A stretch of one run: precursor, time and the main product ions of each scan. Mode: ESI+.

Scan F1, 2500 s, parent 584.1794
| m/z | rel. int. |
|---|---|
| 459.0349 | 100 |
| 450.4310 | 33 |
| 221.2236 | 17 |
| 177.1723 | 13 |
| 561.9792 | 10 |
| 376.8501 | 9 |
| 540.0296 | 9 |
| 354.7280 | 8 |
| 383.3531 | 7 |
| 339.3152 | 7 |
| 398.7330 | 6 |
| 460.0307 | 6 |
| 564.6092 | 6 |
| 265.1736 | 5 |
| 562.7195 | 5 |
| 309.3172 | 4 |
| 353.2542 | 4 |
| 420.7084 | 4 |
| 437.0246 | 3 |
| 406.2391 | 3 |
| 397.2816 | 3 |
| 414.9281 | 3 |
| 520.3893 | 3 |
| 541.1688 | 2 |
| 361.6887 | 2 |
| 559.2597 | 2 |
| 274.3125 | 2 |
| 332.9959 | 2 |

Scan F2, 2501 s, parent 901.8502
| m/z | rel. int. |
|---|---|
| 883.6976 | 100 |
| 869.7394 | 41 |
| 884.6734 | 40 |
| 249.0952 | 21 |
| 870.7070 | 20 |
| 733.6783 | 3 |
| 565.4594 | 3 |
| 231.0828 | 2 |
| 603.4973 | 2 |
| 529.3685 | 1 |
| 734.8944 | 1 |

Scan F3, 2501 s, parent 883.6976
| m/z | rel. int. |
|---|---|
| 249.0676 | 100 |
| 529.2814 | 80 |
| 585.4805 | 44 |
| 231.0615 | 14 |
| 603.3672 | 12 |
| 530.4169 | 11 |
| 449.4558 | 11 |
| 435.3603 | 7 |
| 586.3784 | 7 |
| 355.1237 | 6 |
| 571.2465 | 5 |
| 357.3168 | 5 |
| 217.1848 | 5 |
| 653.5224 | 4 |
| 604.5185 | 4 |
| 491.4008 | 3 |
| 358.3187 | 3 |
| 851.4141 | 2 |
| 881.7441 | 2 |
| 865.7198 | 2 |
| 572.4786 | 2 |
| 253.2664 | 2 |
| 654.4792 | 1 |
| 865.0954 | 1 |
| 469.3483 | 1 |
| 277.2193 | 1 |
| 340.2202 | 1 |
| 305.2188 | 1 |

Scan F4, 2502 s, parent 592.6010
| m/z | rel. int. |
|---|---|
| 584.1743 | 100 |
| 458.8922 | 15 |
| 585.1337 | 9 |
| 295.8171 | 4 |
| 273.9170 | 4 |
| 376.9797 | 3 |
| 354.9738 | 3 |
| 575.4691 | 3 |
| 539.9952 | 3 |
| 450.4844 | 2 |
| 576.2546 | 2 |
| 383.2802 | 2 |
| 540.7305 | 2 |
| 221.1772 | 2 |
| 229.7815 | 2 |
| 562.1294 | 2 |
| 177.1613 | 2 |
| 309.2923 | 2 |
| 442.9012 | 1 |
| 420.6892 | 1 |
| 399.4598 | 1 |
| 265.3246 | 1 |
| 207.7542 | 1 |
| 564.3043 | 1 |

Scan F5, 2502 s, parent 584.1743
| m/z | rel. int. |
|---|---|
| 459.0278 | 100 |
| 450.5277 | 31 |
| 221.1685 | 13 |
| 354.9190 | 12 |
| 251.8396 | 10 |
| 376.9464 | 9 |
| 561.9417 | 7 |
| 207.7893 | 7 |
| 133.0632 | 7 |
| 539.9269 | 6 |
| 562.7026 | 6 |
| 243.2334 | 5 |
| 398.7491 | 4 |
| 199.2324 | 4 |
| 383.4639 | 4 |
| 309.3545 | 4 |
| 564.4448 | 4 |
| 460.0684 | 4 |
| 540.7431 | 3 |
| 353.2435 | 3 |
| 221.7881 | 3 |
| 442.6552 | 3 |
| 414.9409 | 2 |
| 520.4090 | 2 |
| 428.1925 | 2 |
| 575.3457 | 2 |
| 451.6624 | 2 |
| 437.0063 | 2 |

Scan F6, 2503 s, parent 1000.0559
| m/z | rel. int. |
|---|---|
| 947.1575 | 100 |
| 997.8891 | 52 |
| 615.8679 | 38 |
| 947.8802 | 22 |
| 981.7991 | 22 |
| 663.6619 | 20 |
| 980.0628 | 17 |
| 933.7596 | 11 |
| 363.1105 | 10 |
| 641.4822 | 9 |
| 953.2444 | 9 |
| 939.2666 | 9 |
| 617.0273 | 9 |
| 444.4095 | 9 |
| 974.2145 | 8 |
| 651.3738 | 8 |
| 954.7164 | 8 |
| 980.8391 | 7 |
| 723.6304 | 7 |
| 952.3472 | 7 |
| 963.9360 | 7 |
| 653.5729 | 6 |
| 750.8260 | 6 |
| 725.5626 | 6 |
| 659.3508 | 5 |
| 727.5349 | 5 |
| 645.3655 | 5 |
| 661.5169 | 5 |

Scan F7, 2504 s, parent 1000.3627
| m/z | rel. int. |
|---|---|
| 947.1058 | 100 |
| 947.7302 | 75 |
| 997.7368 | 31 |
| 615.6724 | 20 |
| 663.6668 | 16 |
| 982.8188 | 12 |
| 981.8813 | 10 |
| 980.3211 | 9 |
| 655.4869 | 9 |
| 363.0903 | 9 |
| 643.3560 | 8 |
| 968.8128 | 7 |
| 952.9185 | 6 |
| 998.8101 | 5 |
| 444.4041 | 5 |
| 353.3273 | 5 |
| 406.2687 | 5 |
| 641.5591 | 5 |
| 964.4570 | 5 |
| 736.3867 | 5 |
| 557.6015 | 4 |
| 949.5489 | 4 |
| 657.3688 | 4 |
| 954.6484 | 4 |
| 822.4305 | 4 |
| 591.8061 | 4 |
| 345.3879 | 4 |
| 639.4279 | 4 |

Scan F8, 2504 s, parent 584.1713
| m/z | rel. int. |
|---|---|
| 458.9675 | 100 |
| 450.5331 | 31 |
| 251.7906 | 12 |
| 562.1404 | 12 |
| 221.2400 | 12 |
| 540.1942 | 12 |
| 376.8054 | 9 |
| 177.2247 | 8 |
| 243.1411 | 7 |
| 354.7789 | 7 |
| 339.3208 | 7 |
| 383.4484 | 6 |
| 265.1829 | 6 |
| 133.1239 | 6 |
| 199.1877 | 5 |
| 398.7588 | 5 |
| 309.2241 | 4 |
| 564.5203 | 3 |
| 399.3737 | 3 |
| 353.2213 | 2 |
| 421.1139 | 2 |
| 563.1886 | 2 |
| 520.4486 | 2 |
| 427.2160 | 2 |
| 397.1764 | 2 |
| 459.8665 | 2 |
| 415.2122 | 2 |
| 294.8626 | 2 |

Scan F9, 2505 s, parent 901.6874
| m/z | rel. int. |
|---|---|
| 883.6440 | 100 |
| 869.6979 | 42 |
| 884.6855 | 38 |
| 249.0526 | 21 |
| 870.7595 | 18 |
| 733.6514 | 3 |
| 231.1450 | 2 |
| 603.5407 | 2 |
| 899.7239 | 1 |
| 734.6436 | 1 |
| 789.7631 | 1 |
| 529.4313 | 1 |

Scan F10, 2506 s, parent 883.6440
| m/z | rel. int. |
|---|---|
| 249.1190 | 100 |
| 585.5145 | 66 |
| 529.4084 | 65 |
| 603.5293 | 20 |
| 231.1264 | 17 |
| 586.3153 | 15 |
| 530.4424 | 9 |
| 435.3625 | 8 |
| 449.4243 | 7 |
| 217.0669 | 6 |
| 357.3097 | 5 |
| 339.3885 | 4 |
| 653.4820 | 3 |
| 355.1102 | 3 |
| 250.1849 | 2 |
| 882.0215 | 2 |
| 571.3968 | 2 |
| 373.1236 | 2 |
| 436.4669 | 2 |
| 601.7295 | 2 |
| 865.9038 | 1 |
| 600.8113 | 1 |
| 749.7955 | 1 |
| 604.4653 | 1 |
| 583.6397 | 1 |

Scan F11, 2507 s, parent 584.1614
| m/z | rel. int. |
|---|---|
| 459.0187 | 100 |
| 450.4347 | 32 |
| 273.7343 | 17 |
| 221.2655 | 14 |
| 540.1286 | 14 |
| 354.9304 | 14 |
| 229.8233 | 13 |
| 376.7672 | 11 |
| 265.1325 | 7 |
| 399.0819 | 7 |
| 383.4398 | 7 |
| 243.2404 | 7 |
| 561.9824 | 6 |
| 177.1601 | 6 |
| 309.3153 | 5 |
| 317.8727 | 5 |
| 199.2166 | 4 |
| 564.4816 | 4 |
| 353.3803 | 4 |
| 339.1397 | 4 |
| 406.2115 | 4 |
| 459.9871 | 3 |
| 445.4279 | 3 |
| 436.9432 | 3 |
| 562.7226 | 3 |
| 397.3827 | 3 |
| 520.3889 | 2 |
| 340.0348 | 2 |

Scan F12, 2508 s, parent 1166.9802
| m/z | rel. int. |
|---|---|
| 1149.7563 | 100 |
| 1150.8566 | 51 |
| 1151.8696 | 11 |
| 309.3138 | 6 |
| 485.4512 | 5 |
| 383.3407 | 4 |
| 617.4896 | 4 |
| 529.4143 | 4 |
| 441.3456 | 4 |
| 397.3309 | 4 |
| 339.3929 | 4 |
| 353.2849 | 3 |
| 265.3246 | 3 |
| 899.6543 | 3 |
| 1061.6368 | 3 |
| 661.5302 | 3 |
| 573.4758 | 3 |
| 911.3105 | 3 |
| 1105.8320 | 2 |
| 705.5032 | 2 |
| 1106.7631 | 2 |
| 559.4965 | 2 |
| 793.5435 | 2 |
| 1163.9609 | 2 |
| 749.4296 | 2 |
| 295.3427 | 2 |
| 1036.8562 | 2 |
| 647.4337 | 2 |

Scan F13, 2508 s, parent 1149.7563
| m/z | rel. int. |
|---|---|
| 1061.6360 | 100 |
| 353.2591 | 91 |
| 1105.7380 | 79 |
| 899.6980 | 62 |
| 885.5732 | 58 |
| 309.3370 | 53 |
| 900.6130 | 51 |
| 265.3080 | 50 |
| 383.0414 | 46 |
| 573.4655 | 44 |
| 705.4161 | 37 |
| 397.2903 | 36 |
| 617.4803 | 35 |
| 867.5176 | 34 |
| 780.0071 | 32 |
| 805.9904 | 31 |
| 647.6970 | 28 |
| 529.1026 | 26 |
| 399.4109 | 25 |
| 1062.7137 | 25 |
| 662.4936 | 25 |
| 749.5441 | 25 |
| 472.3961 | 23 |
| 691.6961 | 23 |
| 823.6699 | 21 |
| 441.4465 | 21 |
| 886.8607 | 20 |
| 485.3602 | 20 |

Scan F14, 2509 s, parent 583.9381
| m/z | rel. int. |
|---|---|
| 458.9404 | 100 |
| 450.5009 | 29 |
| 177.1752 | 11 |
| 251.8152 | 9 |
| 399.1349 | 9 |
| 221.1778 | 9 |
| 273.7768 | 9 |
| 133.1190 | 8 |
| 354.7800 | 8 |
| 376.8237 | 7 |
| 540.2145 | 6 |
| 265.0791 | 6 |
| 383.4072 | 6 |
| 564.3557 | 6 |
| 339.1795 | 6 |
| 562.0494 | 5 |
| 420.8870 | 4 |
| 436.8845 | 3 |
| 199.1017 | 3 |
| 317.7513 | 3 |
| 353.2645 | 3 |
| 309.2493 | 3 |
| 459.9504 | 3 |
| 398.2712 | 3 |
| 332.7642 | 2 |
| 530.7934 | 2 |
| 250.8752 | 2 |
| 287.3476 | 2 |

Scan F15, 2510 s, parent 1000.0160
| m/z | rel. int. |
|---|---|
| 947.2667 | 100 |
| 997.8646 | 62 |
| 615.6561 | 41 |
| 981.8796 | 37 |
| 663.4382 | 34 |
| 657.5283 | 22 |
| 616.7332 | 20 |
| 363.1750 | 17 |
| 952.9114 | 13 |
| 981.1546 | 12 |
| 353.2441 | 12 |
| 723.4532 | 12 |
| 964.8411 | 11 |
| 951.8436 | 11 |
| 979.6597 | 10 |
| 661.7221 | 10 |
| 765.6321 | 9 |
| 941.5331 | 9 |
| 973.9838 | 9 |
| 656.5414 | 9 |
| 568.5923 | 8 |
| 651.6843 | 7 |
| 725.6641 | 7 |
| 982.9473 | 7 |
| 823.0981 | 7 |
| 444.6906 | 7 |
| 983.8315 | 6 |
| 962.5231 | 6 |

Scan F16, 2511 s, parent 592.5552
| m/z | rel. int. |
|---|---|
| 584.0063 | 100 |
| 584.6506 | 46 |
| 459.0484 | 34 |
| 459.9787 | 5 |
| 540.1957 | 5 |
| 562.2606 | 5 |
| 273.7950 | 5 |
| 398.7659 | 4 |
| 251.8314 | 4 |
| 354.9734 | 4 |
| 575.3524 | 4 |
| 421.1165 | 3 |
| 376.8156 | 3 |
| 450.5221 | 3 |
| 229.8068 | 3 |
| 442.9676 | 3 |
| 576.0898 | 2 |
| 133.1754 | 2 |
| 177.1173 | 2 |
| 585.7142 | 2 |
| 221.1909 | 2 |
| 541.1332 | 2 |
| 265.1033 | 1 |
| 428.0330 | 1 |
| 564.4969 | 1 |
| 405.8666 | 1 |
| 574.2111 | 1 |

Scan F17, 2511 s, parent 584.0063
| m/z | rel. int. |
|---|---|
| 459.0214 | 100 |
| 450.4716 | 28 |
| 221.2498 | 16 |
| 229.7679 | 14 |
| 540.2025 | 12 |
| 377.0193 | 10 |
| 383.2566 | 10 |
| 354.7015 | 9 |
| 561.9464 | 9 |
| 398.6766 | 8 |
| 353.2202 | 5 |
| 177.0700 | 5 |
| 265.3024 | 5 |
| 339.1539 | 5 |
| 309.3819 | 5 |
| 564.5516 | 4 |
| 243.1469 | 3 |
| 317.6896 | 3 |
| 445.4814 | 3 |
| 436.8447 | 3 |
| 355.4282 | 3 |
| 562.7198 | 3 |
| 397.3990 | 3 |
| 283.1669 | 2 |
| 520.4865 | 2 |
| 333.1506 | 2 |
| 460.1413 | 2 |
| 420.7284 | 2 |

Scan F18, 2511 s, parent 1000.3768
| m/z | rel. int. |
|---|---|
| 947.3275 | 100 |
| 615.7543 | 25 |
| 983.0259 | 22 |
| 663.5340 | 13 |
| 997.7392 | 11 |
| 979.8443 | 8 |
| 981.8962 | 8 |
| 938.1358 | 6 |
| 616.9612 | 6 |
| 963.5691 | 6 |
| 653.2281 | 5 |
| 864.1062 | 5 |
| 952.9382 | 5 |
| 641.4494 | 5 |
| 946.6106 | 4 |
| 980.7526 | 4 |
| 723.4349 | 4 |
| 637.3420 | 4 |
| 444.0989 | 4 |
| 355.1922 | 4 |
| 787.6955 | 3 |
| 725.5831 | 3 |
| 698.4499 | 3 |
| 651.3138 | 3 |
| 865.1446 | 3 |
| 709.2823 | 3 |
| 363.0295 | 3 |
| 729.8317 | 2 |

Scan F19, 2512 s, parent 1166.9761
| m/z | rel. int. |
|---|---|
| 1149.7949 | 100 |
| 1150.7935 | 56 |
| 1151.8999 | 12 |
| 529.4609 | 5 |
| 397.4274 | 5 |
| 899.5457 | 4 |
| 309.2420 | 4 |
| 353.3346 | 4 |
| 265.1590 | 3 |
| 573.4918 | 3 |
| 441.3362 | 3 |
| 1061.6859 | 3 |
| 383.3436 | 3 |
| 617.4105 | 3 |
| 485.3545 | 2 |
| 1106.8522 | 2 |
| 1105.9348 | 2 |
| 661.4302 | 2 |
| 705.5502 | 2 |
| 749.5543 | 2 |
| 1164.0822 | 2 |
| 956.0013 | 2 |
| 793.5287 | 2 |
| 1165.1442 | 2 |
| 885.7050 | 2 |
| 574.4601 | 2 |
| 1036.8759 | 2 |
| 662.5544 | 2 |

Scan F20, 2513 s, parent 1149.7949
| m/z | rel. int. |
|---|---|
| 383.3632 | 100 |
| 573.4987 | 80 |
| 529.5134 | 78 |
| 355.3559 | 72 |
| 397.0435 | 66 |
| 1105.7842 | 66 |
| 899.8452 | 62 |
| 557.4922 | 59 |
| 811.5515 | 56 |
| 309.3121 | 55 |
| 797.6644 | 51 |
| 353.1733 | 49 |
| 1061.9258 | 43 |
| 265.2315 | 42 |
| 1106.9171 | 42 |
| 339.3115 | 40 |
| 441.4391 | 39 |
| 645.0722 | 36 |
| 930.0068 | 31 |
| 1044.6227 | 30 |
| 885.5106 | 30 |
| 471.6660 | 30 |
| 617.4299 | 29 |
| 1043.6042 | 29 |
| 399.3942 | 28 |
| 485.5253 | 28 |
| 911.9030 | 27 |
| 574.9492 | 27 |

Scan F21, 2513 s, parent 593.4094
| m/z | rel. int. |
|---|---|
| 584.1712 | 100 |
| 585.1636 | 14 |
| 459.1050 | 13 |
| 377.1045 | 2 |
| 273.8026 | 2 |
| 575.7276 | 2 |
| 459.9814 | 2 |
| 295.9229 | 2 |
| 229.8183 | 2 |
| 450.4268 | 2 |
| 540.7382 | 1 |
| 383.4297 | 1 |
| 317.8060 | 1 |
| 586.3256 | 1 |
| 309.3571 | 1 |
| 398.7347 | 1 |
| 562.7374 | 1 |

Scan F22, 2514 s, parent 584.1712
| m/z | rel. int. |
|---|---|
| 459.0384 | 100 |
| 450.4837 | 36 |
| 251.7235 | 20 |
| 221.2181 | 14 |
| 540.1868 | 13 |
| 562.1141 | 11 |
| 459.9880 | 9 |
| 177.1899 | 8 |
| 376.9094 | 7 |
| 398.8130 | 7 |
| 354.7310 | 7 |
| 199.1688 | 6 |
| 265.1344 | 6 |
| 339.3920 | 6 |
| 243.1013 | 6 |
| 317.7940 | 5 |
| 353.3211 | 5 |
| 383.1911 | 4 |
| 414.9273 | 4 |
| 355.4232 | 4 |
| 564.4080 | 4 |
| 309.1613 | 4 |
| 332.7516 | 3 |
| 406.2783 | 3 |
| 436.9097 | 3 |
| 397.3986 | 2 |
| 239.2656 | 2 |
| 420.2929 | 2 |

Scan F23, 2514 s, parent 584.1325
| m/z | rel. int. |
|---|---|
| 458.9972 | 100 |
| 450.5100 | 24 |
| 562.1184 | 13 |
| 354.8566 | 11 |
| 540.1017 | 9 |
| 177.1286 | 9 |
| 199.1849 | 8 |
| 133.1752 | 7 |
| 376.7224 | 7 |
| 564.5347 | 7 |
| 243.2654 | 6 |
| 339.1422 | 5 |
| 383.4577 | 5 |
| 309.3358 | 5 |
| 265.1894 | 5 |
| 353.2603 | 4 |
| 317.7055 | 4 |
| 459.9931 | 4 |
| 398.8245 | 4 |
| 274.3265 | 3 |
| 437.0821 | 3 |
| 397.2961 | 3 |
| 414.7907 | 3 |
| 506.3387 | 2 |
| 443.1082 | 2 |
| 445.5249 | 2 |
| 333.0001 | 2 |
| 517.9769 | 2 |

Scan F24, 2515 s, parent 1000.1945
| m/z | rel. int. |
|---|---|
| 947.1436 | 100 |
| 615.7285 | 53 |
| 997.8547 | 39 |
| 947.8427 | 33 |
| 982.7632 | 27 |
| 981.4089 | 23 |
| 663.6993 | 21 |
| 617.0272 | 12 |
| 980.1081 | 11 |
| 657.3546 | 10 |
| 406.3505 | 9 |
| 653.3877 | 9 |
| 651.4158 | 9 |
| 655.5772 | 9 |
| 652.3954 | 9 |
| 917.2375 | 9 |
| 881.9066 | 9 |
| 363.1153 | 8 |
| 948.5613 | 8 |
| 234.9687 | 8 |
| 721.4549 | 7 |
| 643.8872 | 7 |
| 713.4446 | 7 |
| 726.6445 | 7 |
| 353.1392 | 6 |
| 971.1897 | 5 |
| 697.7238 | 5 |
| 895.3433 | 5 |

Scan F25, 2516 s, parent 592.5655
| m/z | rel. int. |
|---|---|
| 584.1738 | 100 |
| 458.8546 | 14 |
| 459.5402 | 10 |
| 585.1454 | 6 |
| 398.9858 | 4 |
| 273.9005 | 4 |
| 251.8941 | 3 |
| 420.9295 | 3 |
| 575.2509 | 3 |
| 576.1987 | 2 |
| 377.0251 | 2 |
| 354.8578 | 2 |
| 539.8495 | 2 |
| 450.5008 | 2 |
| 309.3730 | 2 |
| 442.8000 | 2 |
| 207.8271 | 2 |
| 221.2074 | 2 |
| 383.2038 | 2 |
| 177.1265 | 1 |
| 562.2695 | 1 |
| 361.7685 | 1 |
| 317.6550 | 1 |
| 564.5350 | 1 |
| 540.8110 | 1 |
| 296.3275 | 1 |
| 486.7644 | 1 |
| 265.2202 | 1 |

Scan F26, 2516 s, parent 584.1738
| m/z | rel. int. |
|---|---|
| 459.0079 | 100 |
| 450.3140 | 22 |
| 354.9470 | 15 |
| 251.8369 | 14 |
| 229.7365 | 14 |
| 221.2822 | 14 |
| 562.0328 | 13 |
| 540.1243 | 13 |
| 376.9552 | 11 |
| 451.0449 | 7 |
| 177.1732 | 7 |
| 398.9650 | 7 |
| 295.9008 | 6 |
| 243.2232 | 6 |
| 383.3745 | 6 |
| 133.1712 | 6 |
| 265.3264 | 5 |
| 460.0097 | 5 |
| 317.7354 | 5 |
| 199.1576 | 4 |
| 564.5256 | 4 |
| 309.2631 | 4 |
| 353.1781 | 4 |
| 397.1015 | 4 |
| 415.0311 | 4 |
| 520.4227 | 3 |
| 294.9805 | 3 |
| 274.3414 | 2 |

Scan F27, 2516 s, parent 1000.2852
| m/z | rel. int. |
|---|---|
| 947.3028 | 100 |
| 615.7360 | 25 |
| 981.7083 | 18 |
| 997.8872 | 18 |
| 982.7576 | 10 |
| 663.6815 | 7 |
| 653.4354 | 6 |
| 980.5359 | 6 |
| 979.2395 | 5 |
| 363.2272 | 5 |
| 951.8513 | 5 |
| 787.6179 | 4 |
| 616.7543 | 4 |
| 651.2355 | 4 |
| 963.1934 | 4 |
| 916.8731 | 4 |
| 882.0024 | 3 |
| 641.5987 | 3 |
| 352.8561 | 3 |
| 975.9932 | 3 |
| 754.2065 | 3 |
| 637.4255 | 3 |
| 938.1397 | 3 |
| 953.2443 | 3 |
| 948.4593 | 3 |
| 965.8889 | 3 |
| 678.1344 | 3 |
| 710.2217 | 3 |

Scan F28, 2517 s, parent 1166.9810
| m/z | rel. int. |
|---|---|
| 1149.7285 | 100 |
| 1150.8135 | 50 |
| 1151.8569 | 12 |
| 339.3629 | 5 |
| 485.4081 | 5 |
| 573.2885 | 4 |
| 1163.9481 | 4 |
| 353.3112 | 4 |
| 383.4503 | 4 |
| 309.2495 | 3 |
| 397.3767 | 3 |
| 899.6871 | 3 |
| 1105.8713 | 3 |
| 529.3164 | 3 |
| 617.4747 | 3 |
| 705.4225 | 3 |
| 749.3675 | 3 |
| 265.1792 | 3 |
| 661.4302 | 3 |
| 441.4434 | 3 |
| 559.5217 | 2 |
| 603.3661 | 2 |
| 973.5906 | 2 |
| 399.2596 | 2 |
| 1036.8538 | 2 |
| 1147.7070 | 2 |
| 945.8230 | 2 |
| 735.4083 | 2 |

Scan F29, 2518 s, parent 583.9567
| m/z | rel. int. |
|---|---|
| 459.0330 | 100 |
| 450.4643 | 28 |
| 251.7318 | 19 |
| 221.2357 | 19 |
| 376.9573 | 15 |
| 540.2327 | 13 |
| 177.1530 | 12 |
| 354.7068 | 12 |
| 561.9438 | 9 |
| 207.7537 | 8 |
| 265.0989 | 8 |
| 398.9456 | 7 |
| 339.1717 | 7 |
| 133.1734 | 7 |
| 243.2356 | 6 |
| 309.1570 | 6 |
| 564.4616 | 5 |
| 460.0816 | 4 |
| 317.7966 | 4 |
| 397.2632 | 4 |
| 295.7819 | 4 |
| 353.3867 | 4 |
| 562.7078 | 4 |
| 506.6191 | 3 |
| 451.3863 | 3 |
| 361.9105 | 3 |
| 445.4027 | 3 |
| 317.0760 | 3 |

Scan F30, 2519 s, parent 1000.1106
| m/z | rel. int. |
|---|---|
| 997.9415 | 100 |
| 947.0851 | 96 |
| 615.6815 | 96 |
| 663.4924 | 83 |
| 982.7210 | 79 |
| 980.7637 | 75 |
| 947.8528 | 66 |
| 981.6334 | 64 |
| 616.7573 | 57 |
| 980.1586 | 55 |
| 651.4598 | 41 |
| 723.4564 | 29 |
| 363.2253 | 28 |
| 653.4606 | 26 |
| 944.3303 | 25 |
| 654.3425 | 23 |
| 655.3554 | 21 |
| 406.3285 | 21 |
| 927.8663 | 18 |
| 658.9538 | 17 |
| 970.8494 | 17 |
| 964.1920 | 17 |
| 637.4109 | 17 |
| 969.2115 | 16 |
| 721.4661 | 16 |
| 892.3443 | 15 |
| 464.2767 | 15 |
| 963.0266 | 15 |

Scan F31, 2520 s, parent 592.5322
| m/z | rel. int. |
|---|---|
| 584.1648 | 100 |
| 458.8327 | 15 |
| 585.0613 | 8 |
| 273.8417 | 4 |
| 540.1330 | 4 |
| 251.8055 | 4 |
| 562.3007 | 3 |
| 354.8174 | 3 |
| 575.3536 | 2 |
| 339.3464 | 2 |
| 376.7903 | 2 |
| 398.7489 | 2 |
| 576.2301 | 2 |
| 221.2494 | 2 |
| 421.0316 | 2 |
| 585.7764 | 2 |
| 383.3591 | 2 |
| 133.1474 | 2 |
| 317.7157 | 2 |
| 309.3778 | 2 |
| 486.8641 | 1 |
| 443.1151 | 1 |

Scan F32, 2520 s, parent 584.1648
| m/z | rel. int. |
|---|---|
| 459.0193 | 100 |
| 450.2470 | 20 |
| 376.9092 | 11 |
| 177.1818 | 9 |
| 199.1649 | 9 |
| 540.0693 | 9 |
| 354.7219 | 8 |
| 561.9102 | 6 |
| 243.1105 | 6 |
| 317.6936 | 6 |
| 398.7392 | 5 |
| 133.1398 | 5 |
| 450.9882 | 5 |
| 383.1562 | 5 |
| 339.1922 | 4 |
| 309.2427 | 4 |
| 265.2229 | 4 |
| 564.5351 | 3 |
| 459.9218 | 3 |
| 353.2940 | 3 |
| 414.8005 | 2 |
| 406.0734 | 2 |
| 445.4973 | 2 |
| 397.2301 | 2 |
| 530.7706 | 2 |
| 562.5129 | 2 |
| 559.2680 | 2 |
| 384.0937 | 2 |

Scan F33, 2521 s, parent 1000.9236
| m/z | rel. int. |
|---|---|
| 947.7977 | 100 |
| 947.1671 | 94 |
| 982.7580 | 18 |
| 983.8259 | 16 |
| 615.7021 | 15 |
| 981.6689 | 8 |
| 663.4682 | 7 |
| 998.9768 | 7 |
| 664.6694 | 5 |
| 787.7328 | 4 |
| 557.4280 | 4 |
| 656.6539 | 4 |
| 651.5198 | 4 |
| 721.4246 | 3 |
| 977.5093 | 3 |
| 653.5241 | 3 |
| 860.2820 | 3 |
| 965.4072 | 3 |
| 363.1381 | 3 |
| 949.1202 | 3 |
| 467.3809 | 3 |
| 796.9105 | 3 |
| 657.5877 | 3 |
| 616.8469 | 3 |
| 698.6560 | 3 |
| 655.5298 | 2 |
| 966.7004 | 2 |
| 967.9024 | 2 |

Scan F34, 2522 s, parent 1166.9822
| m/z | rel. int. |
|---|---|
| 1149.7019 | 100 |
| 1150.8270 | 63 |
| 1151.8629 | 10 |
| 1163.9625 | 10 |
| 339.3405 | 6 |
| 383.3888 | 5 |
| 397.3221 | 5 |
| 617.4150 | 5 |
| 573.4277 | 4 |
| 309.2563 | 4 |
| 441.3497 | 3 |
| 749.3394 | 3 |
| 899.6264 | 3 |
| 529.3200 | 3 |
| 1165.0959 | 3 |
| 353.2949 | 3 |
| 661.3567 | 3 |
| 265.3144 | 3 |
| 485.2861 | 3 |
| 1061.6748 | 3 |
| 1106.7375 | 3 |
| 900.7905 | 3 |
| 691.3965 | 2 |
| 647.4297 | 2 |
| 1062.8063 | 2 |
| 823.6401 | 2 |
| 1105.7324 | 2 |
| 705.5377 | 2 |

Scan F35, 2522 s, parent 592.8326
| m/z | rel. int. |
|---|---|
| 584.1645 | 100 |
| 459.1360 | 18 |
| 585.1124 | 10 |
| 295.7335 | 3 |
| 398.9593 | 3 |
| 460.0022 | 3 |
| 583.3631 | 3 |
| 540.2202 | 3 |
| 273.8224 | 3 |
| 575.7518 | 2 |
| 562.1851 | 2 |
| 376.7503 | 2 |
| 133.1431 | 2 |
| 221.2323 | 2 |
| 383.4022 | 2 |
| 377.6873 | 2 |
| 177.2044 | 1 |
| 339.3842 | 1 |
| 442.8062 | 1 |
| 317.7090 | 1 |

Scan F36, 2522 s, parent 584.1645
| m/z | rel. int. |
|---|---|
| 458.8072 | 100 |
| 459.4930 | 34 |
| 450.3297 | 32 |
| 221.2286 | 20 |
| 376.9903 | 16 |
| 354.9310 | 15 |
| 398.6996 | 11 |
| 265.1948 | 10 |
| 133.1255 | 10 |
| 383.2315 | 7 |
| 451.1486 | 7 |
| 339.3436 | 7 |
| 540.1966 | 7 |
| 564.3727 | 6 |
| 243.2948 | 6 |
| 561.9377 | 5 |
| 353.3229 | 4 |
| 309.2028 | 4 |
| 406.1759 | 4 |
| 562.6194 | 4 |
| 274.3376 | 3 |
| 397.3394 | 3 |
| 540.9764 | 3 |
| 421.1194 | 3 |
| 239.2863 | 3 |
| 462.4482 | 3 |
| 442.8184 | 3 |
| 384.3439 | 2 |

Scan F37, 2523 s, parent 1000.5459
| m/z | rel. int. |
|---|---|
| 947.0459 | 100 |
| 947.6750 | 94 |
| 615.7464 | 30 |
| 997.8065 | 21 |
| 981.9246 | 19 |
| 663.4464 | 17 |
| 787.6738 | 15 |
| 983.0245 | 14 |
| 980.8004 | 10 |
| 616.7881 | 9 |
| 930.1568 | 9 |
| 653.6387 | 8 |
| 363.1884 | 8 |
| 727.5574 | 8 |
| 948.5735 | 8 |
| 723.5440 | 7 |
| 985.3177 | 6 |
| 607.3251 | 6 |
| 998.5608 | 6 |
| 796.1308 | 6 |
| 955.1797 | 6 |
| 769.3340 | 6 |
| 654.9902 | 5 |
| 969.8698 | 5 |
| 444.1594 | 5 |
| 865.5908 | 5 |
| 864.6221 | 5 |
| 890.4624 | 5 |

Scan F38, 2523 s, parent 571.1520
| m/z | rel. int. |
|---|---|
| 458.9987 | 100 |
| 341.7968 | 29 |
| 363.8849 | 25 |
| 450.3074 | 25 |
| 251.7477 | 23 |
| 221.1720 | 18 |
| 229.7613 | 17 |
| 549.1295 | 14 |
| 527.1954 | 14 |
| 177.1035 | 13 |
| 319.9195 | 12 |
| 133.1176 | 11 |
| 385.7258 | 11 |
| 450.9141 | 10 |
| 265.1169 | 9 |
| 313.1930 | 9 |
| 459.9671 | 7 |
| 309.3574 | 6 |
| 199.2029 | 6 |
| 407.9177 | 5 |
| 353.2319 | 5 |
| 397.4550 | 3 |
| 547.5761 | 3 |
| 489.2943 | 3 |
| 445.4210 | 3 |
| 311.7521 | 2 |
| 406.0778 | 2 |
| 287.3159 | 2 |

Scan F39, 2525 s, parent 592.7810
| m/z | rel. int. |
|---|---|
| 584.1537 | 100 |
| 459.1199 | 18 |
| 585.1478 | 11 |
| 273.7994 | 4 |
| 460.0336 | 3 |
| 540.2083 | 3 |
| 575.6612 | 3 |
| 354.9613 | 3 |
| 376.9679 | 2 |
| 295.8157 | 2 |
| 450.2165 | 2 |
| 398.7218 | 2 |
| 561.9202 | 2 |
| 177.1499 | 2 |
| 221.1836 | 1 |
| 317.6592 | 1 |
| 309.3499 | 1 |
| 562.6974 | 1 |
| 420.8050 | 1 |
| 486.9376 | 1 |
| 574.7126 | 1 |
| 383.2608 | 1 |
| 207.8139 | 1 |
| 451.0980 | 1 |
| 576.6006 | 1 |

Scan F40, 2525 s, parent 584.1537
| m/z | rel. int. |
|---|---|
| 459.0510 | 100 |
| 450.5146 | 31 |
| 251.7788 | 20 |
| 221.1898 | 18 |
| 562.1618 | 15 |
| 539.9041 | 9 |
| 177.1103 | 8 |
| 354.7361 | 8 |
| 398.9014 | 7 |
| 383.3940 | 7 |
| 376.6878 | 6 |
| 243.2149 | 6 |
| 265.1577 | 5 |
| 339.3649 | 5 |
| 353.3137 | 4 |
| 309.3361 | 4 |
| 459.9506 | 4 |
| 199.1550 | 4 |
| 564.4514 | 4 |
| 420.9456 | 3 |
| 317.9076 | 3 |
| 332.9728 | 3 |
| 221.8708 | 2 |
| 414.9288 | 2 |
| 437.1638 | 2 |
| 441.4428 | 2 |
| 397.3966 | 2 |
| 427.2007 | 2 |

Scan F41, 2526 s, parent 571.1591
| m/z | rel. int. |
|---|---|
| 458.9902 | 100 |
| 450.4942 | 34 |
| 341.8899 | 30 |
| 273.7874 | 17 |
| 221.2517 | 16 |
| 549.1411 | 16 |
| 527.1668 | 16 |
| 363.7174 | 16 |
| 319.9554 | 15 |
| 385.8696 | 14 |
| 357.3252 | 12 |
| 265.1310 | 12 |
| 313.2940 | 11 |
| 133.1559 | 11 |
| 243.2079 | 8 |
| 460.0195 | 8 |
| 309.2945 | 6 |
| 547.4745 | 6 |
| 353.2086 | 5 |
| 415.1264 | 5 |
| 436.5287 | 5 |
| 407.7830 | 4 |
| 419.4566 | 4 |
| 451.6808 | 3 |
| 364.3293 | 3 |
| 397.3541 | 3 |
| 429.9185 | 3 |
| 314.2796 | 3 |

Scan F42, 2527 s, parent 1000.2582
| m/z | rel. int. |
|---|---|
| 947.2610 | 100 |
| 615.7153 | 35 |
| 998.0618 | 25 |
| 980.3466 | 22 |
| 663.5340 | 22 |
| 981.7608 | 18 |
| 651.4502 | 14 |
| 363.0972 | 13 |
| 982.7292 | 12 |
| 616.6873 | 10 |
| 653.5125 | 9 |
| 962.7056 | 9 |
| 894.0523 | 7 |
| 643.3959 | 6 |
| 983.9382 | 6 |
| 787.7819 | 6 |
| 444.1669 | 5 |
| 930.1042 | 5 |
| 951.8403 | 4 |
| 593.5322 | 4 |
| 655.5701 | 4 |
| 723.3201 | 4 |
| 992.0022 | 4 |
| 935.8376 | 4 |
| 964.0261 | 4 |
| 297.2267 | 4 |
| 652.3920 | 4 |
| 903.1426 | 4 |

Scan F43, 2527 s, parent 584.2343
| m/z | rel. int. |
|---|---|
| 459.0556 | 100 |
| 450.5014 | 28 |
| 251.7747 | 13 |
| 540.0368 | 13 |
| 273.8233 | 12 |
| 354.8616 | 9 |
| 562.1650 | 9 |
| 376.7942 | 9 |
| 265.1485 | 9 |
| 177.0971 | 8 |
| 295.7485 | 7 |
| 243.2141 | 7 |
| 133.1388 | 7 |
| 339.1745 | 6 |
| 564.4469 | 6 |
| 398.7593 | 5 |
| 459.9508 | 5 |
| 199.2169 | 4 |
| 383.2908 | 4 |
| 399.3884 | 4 |
| 397.1126 | 4 |
| 309.2314 | 3 |
| 420.8405 | 3 |
| 377.4185 | 3 |
| 317.8089 | 3 |
| 437.0992 | 2 |
| 287.1166 | 2 |
| 520.3476 | 2 |

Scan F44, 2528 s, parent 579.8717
| m/z | rel. int. |
|---|---|
| 570.9600 | 100 |
| 571.6516 | 47 |
| 459.1406 | 20 |
| 561.0933 | 7 |
| 363.9991 | 5 |
| 562.3731 | 5 |
| 527.2018 | 5 |
| 385.8143 | 3 |
| 251.8577 | 3 |
| 549.2693 | 3 |
| 563.3211 | 3 |
| 229.7824 | 3 |
| 341.8647 | 3 |
| 407.7284 | 3 |
| 357.2831 | 2 |
| 460.0655 | 2 |
| 317.7196 | 2 |
| 295.8175 | 2 |
| 221.2478 | 2 |
| 313.2667 | 2 |
| 572.7050 | 2 |
| 320.0876 | 2 |
| 429.9189 | 2 |
| 450.0579 | 2 |
| 450.9913 | 2 |
| 133.1246 | 2 |
| 177.1672 | 1 |
| 451.9763 | 1 |

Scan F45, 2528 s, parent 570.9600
| m/z | rel. int. |
|---|---|
| 459.0029 | 100 |
| 341.9111 | 28 |
| 450.3417 | 26 |
| 221.2076 | 20 |
| 251.7683 | 18 |
| 363.9063 | 18 |
| 273.7515 | 17 |
| 177.2242 | 14 |
| 549.2133 | 12 |
| 319.8687 | 11 |
| 526.9642 | 11 |
| 357.3153 | 10 |
| 133.1285 | 10 |
| 243.1588 | 10 |
| 451.1045 | 9 |
| 385.7183 | 9 |
| 199.1268 | 8 |
| 265.1925 | 6 |
| 459.9557 | 6 |
| 309.2826 | 4 |
| 353.2754 | 4 |
| 527.6345 | 3 |
| 407.7686 | 3 |
| 375.3556 | 3 |
| 419.4945 | 3 |
| 386.4750 | 3 |
| 547.4611 | 3 |
| 282.2538 | 2 |

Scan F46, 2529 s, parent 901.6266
| m/z | rel. int. |
|---|---|
| 883.6924 | 100 |
| 869.7133 | 43 |
| 884.6838 | 33 |
| 249.0921 | 19 |
| 870.7953 | 15 |
| 733.7486 | 3 |
| 231.0839 | 2 |
| 899.8156 | 2 |
| 881.6674 | 1 |
| 529.3373 | 1 |
| 603.7333 | 1 |
| 734.7403 | 1 |
| 603.1013 | 1 |

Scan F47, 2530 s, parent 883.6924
| m/z | rel. int. |
|---|---|
| 249.0750 | 100 |
| 529.3226 | 69 |
| 585.4658 | 44 |
| 603.4296 | 20 |
| 231.1824 | 13 |
| 653.6722 | 11 |
| 530.3149 | 10 |
| 357.3461 | 9 |
| 586.5224 | 8 |
| 435.4371 | 6 |
| 491.5192 | 6 |
| 319.3495 | 5 |
| 881.8726 | 5 |
| 216.9831 | 5 |
| 449.3625 | 5 |
| 571.3753 | 4 |
| 865.1658 | 3 |
| 263.2994 | 3 |
| 601.7639 | 3 |
| 604.3911 | 3 |
| 355.1342 | 3 |
| 804.7476 | 2 |
| 436.3303 | 2 |
| 340.4166 | 2 |
| 635.4169 | 2 |
| 492.4736 | 2 |
| 183.0837 | 2 |
| 179.1799 | 2 |

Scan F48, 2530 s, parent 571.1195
| m/z | rel. int. |
|---|---|
| 459.0115 | 100 |
| 341.9508 | 28 |
| 251.7393 | 25 |
| 450.3038 | 23 |
| 221.1750 | 17 |
| 363.7695 | 17 |
| 548.8467 | 14 |
| 273.7076 | 13 |
| 526.9343 | 13 |
| 265.2262 | 12 |
| 357.2787 | 11 |
| 133.1672 | 10 |
| 385.7462 | 8 |
| 527.6359 | 7 |
| 353.2591 | 7 |
| 451.0699 | 7 |
| 437.2500 | 6 |
| 319.7576 | 6 |
| 243.1732 | 6 |
| 295.6819 | 5 |
| 549.5251 | 5 |
| 547.3298 | 5 |
| 309.2979 | 4 |
| 406.3002 | 4 |
| 397.3409 | 4 |
| 419.4738 | 4 |
| 436.3023 | 3 |
| 408.1467 | 3 |

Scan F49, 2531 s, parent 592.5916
| m/z | rel. int. |
|---|---|
| 583.9338 | 100 |
| 584.6207 | 59 |
| 459.0885 | 30 |
| 273.8706 | 6 |
| 399.0065 | 6 |
| 251.8161 | 6 |
| 540.2182 | 5 |
| 295.7509 | 5 |
| 575.6221 | 4 |
| 460.0045 | 4 |
| 562.1969 | 4 |
| 376.9440 | 4 |
| 450.2092 | 3 |
| 317.8391 | 3 |
| 309.3050 | 3 |
| 339.3919 | 3 |
| 177.2108 | 3 |
| 221.2070 | 3 |
| 354.7036 | 2 |
| 451.1099 | 2 |
| 582.3262 | 2 |
| 585.7375 | 2 |
| 442.8317 | 2 |
| 420.7765 | 2 |
| 133.1666 | 2 |
| 581.4963 | 1 |
| 576.5685 | 1 |
| 541.1569 | 1 |

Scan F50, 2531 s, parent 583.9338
| m/z | rel. int. |
|---|---|
| 458.9982 | 100 |
| 450.3307 | 30 |
| 221.1830 | 13 |
| 199.1378 | 9 |
| 376.8225 | 9 |
| 339.3203 | 9 |
| 540.0786 | 9 |
| 273.7884 | 9 |
| 354.7297 | 8 |
| 243.2947 | 8 |
| 207.7875 | 8 |
| 561.9110 | 8 |
| 398.8275 | 7 |
| 451.0989 | 6 |
| 133.1065 | 6 |
| 177.1435 | 6 |
| 564.3082 | 5 |
| 353.3243 | 5 |
| 459.8690 | 4 |
| 383.1604 | 4 |
| 469.6822 | 4 |
| 562.6550 | 3 |
| 309.1845 | 3 |
| 414.8440 | 3 |
| 531.3270 | 2 |
| 443.0513 | 2 |
| 397.2093 | 2 |
| 406.7715 | 2 |

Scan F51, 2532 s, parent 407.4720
| m/z | rel. int. |
|---|---|
| 360.3683 | 100 |
| 361.3821 | 23 |
| 362.4047 | 4 |
| 389.0378 | 2 |

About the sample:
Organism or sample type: Natrarchaeobius chitinivorans
Mass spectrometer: LTQ XL
Run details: setting: hypersaline lake isolate; material: archaeal biomass lipid extract
Title: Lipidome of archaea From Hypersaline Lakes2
